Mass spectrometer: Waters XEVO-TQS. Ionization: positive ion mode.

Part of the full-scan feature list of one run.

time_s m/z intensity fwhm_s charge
171 179.747 1.9e6 47 -
171 160.801 1.8e6 32 -
174 202.214 4.5e6 25 -
174 200.550 4.4e6 32 -
174 202.022 4.3e6 22 -
174 262.446 3.8e6 13 -
174 201.254 3.7e6 28 -
174 263.150 3.6e6 19 -
174 156.000 3.2e6 28 -
174 202.278 3.1e6 28 -
174 200.422 3.1e6 16 -
174 140.638 3.1e6 35 -
174 537.426 3.0e6 22 -
174 278.960 3.0e6 35 -
174 155.808 2.9e6 25 -
174 159.009 2.9e6 32 -
174 159.585 2.8e6 47 -
174 179.939 2.8e6 79 -
174 156.064 2.8e6 32 -
174 184.100 2.7e6 32 -
174 339.064 2.6e6 22 -
174 201.830 2.5e6 38 -
174 164.577 2.5e6 51 -
174 278.640 2.5e6 47 -
174 183.652 2.4e6 16 -
174 183.908 2.4e6 41 -
174 315.829 2.4e6 32 -
174 278.576 2.3e6 41 -
174 140.766 2.3e6 35 -
174 278.768 2.2e6 95 -
174 159.073 2.2e6 32 -
174 165.281 2.1e6 44 -
174 183.076 2.0e6 35 -
174 141.470 2.0e6 57 -
174 279.024 1.9e6 89 -
174 279.280 1.7e6 47 -
174 315.573 1.6e6 19 -
174 315.957 1.6e6 22 -
177 344.697 4.3e6 16 -
177 262.510 4.2e6 19 -
